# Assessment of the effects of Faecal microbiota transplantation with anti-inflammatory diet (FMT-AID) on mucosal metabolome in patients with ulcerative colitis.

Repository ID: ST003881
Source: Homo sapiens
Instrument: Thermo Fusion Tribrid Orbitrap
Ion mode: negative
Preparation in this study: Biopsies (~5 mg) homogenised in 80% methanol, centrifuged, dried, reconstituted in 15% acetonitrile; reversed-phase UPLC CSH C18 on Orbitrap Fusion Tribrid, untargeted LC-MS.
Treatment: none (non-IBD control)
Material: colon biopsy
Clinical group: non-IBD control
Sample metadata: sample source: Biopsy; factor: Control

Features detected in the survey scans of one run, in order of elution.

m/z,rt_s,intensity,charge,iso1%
332.7602,601,3.9e4,-,-
690.3964,601,2.9e4,1,52
666.3964,601,2.7e4,1,50
607.4736,601,2.2e4,-,-
380.1602,601,1.7e4,-,-
454.2351,601,1.6e4,-,-
133.0141,601,1.2e4,-,-
642.3955,601,9.0e3,-,-
313.2385,603,8.9e4,1,19
380.2808,603,4.9e4,-,-
253.0905,603,4.4e4,-,-
255.2331,603,4.2e4,-,-
253.0742,603,3.0e4,-,-
303.2249,603,1.6e4,-,-
489.2608,603,1.6e4,-,-
302.6335,603,1.3e4,-,-
215.1290,603,1.3e4,-,-
265.1570,603,1.3e4,-,-
199.0976,603,1.2e4,-,-
275.1654,604,1.1e5,-,-
239.1654,604,6.9e4,-,-
264.0878,604,4.6e4,-,-
470.3236,604,2.2e4,-,-
120.0817,604,1.0e4,-,-
172.9579,604,1.0e4,-,-
347.1840,606,1.0e5,-,-
271.1916,606,7.9e4,-,-
491.2763,606,7.0e4,-,-
254.0806,606,6.1e4,-,-
283.1916,606,4.8e4,-,-
367.1915,606,4.5e4,-,-
337.2386,606,3.6e4,-,-
253.1275,606,2.9e4,-,-
281.2488,606,2.9e4,-,-
321.0704,606,2.0e4,-,-
247.1705,608,6.4e4,-,-
239.0676,608,2.6e4,-,-
347.1995,608,1.7e4,-,-
379.1577,610,9.6e4,-,-
448.3070,610,9.1e4,1,32
645.3399,610,6.0e4,-,-
389.2369,610,5.0e4,-,-
481.2811,610,3.6e4,-,-
257.2124,610,2.7e4,-,-
453.2857,610,2.5e4,-,-
325.1951,610,2.1e4,-,-
285.0917,610,1.8e4,-,-
325.2383,610,1.8e4,-,-
255.1967,610,1.6e4,-,-
424.1563,610,1.1e4,-,-
367.2492,610,1.0e4,-,-
147.0297,610,1.0e4,-,-
182.0458,610,9.6e3,-,-
402.3590,611,4.7e4,-,-
470.3488,611,3.8e4,-,-
466.1666,611,3.2e4,-,-
377.2100,611,2.3e4,-,-
409.1911,611,1.2e4,-,-
414.3226,611,1.2e4,-,-
100.9447,611,1.0e4,-,-
130.9607,611,9.5e3,-,-
315.1966,613,1.1e5,-,-
441.2494,613,1.0e5,1,24
572.4819,613,4.6e4,1,35
599.5005,613,3.1e4,1,33
427.1639,613,2.9e4,-,-
353.2007,613,2.7e4,-,-
325.1729,613,2.5e4,-,-
580.4949,613,2.1e4,1,49
325.1196,613,1.8e4,-,-
369.1745,613,1.7e4,-,-
452.3146,613,1.5e4,-,-
207.1027,613,1.3e4,-,-
130.9287,613,1.3e4,-,-
591.3688,613,1.2e4,-,-
429.1593,613,1.2e4,-,-
872.5647,613,1.1e4,-,-
291.1643,613,1.1e4,-,-
135.0310,613,1.0e4,-,-
168.9893,613,9.6e3,-,-
100.9221,613,9.0e3,-,-
459.2152,613,9.0e3,-,-
594.3779,615,1.3e5,1,35
467.3491,615,9.7e4,-,-
619.2892,615,9.5e4,-,-
597.3051,615,5.8e4,-,-
453.2318,615,5.6e4,-,-
323.1688,615,3.3e4,-,-
327.1639,615,3.1e4,-,-
349.1996,615,2.6e4,-,-
511.3040,615,2.4e4,-,-
568.4950,615,2.1e4,-,-
408.1611,615,1.8e4,-,-
175.0783,615,1.7e4,-,-
515.3049,615,1.6e4,-,-
311.1580,615,1.6e4,-,-
526.3057,615,1.6e4,-,-
455.2481,615,1.5e4,-,-
328.1622,615,1.5e4,-,-
496.2680,615,1.5e4,-,-
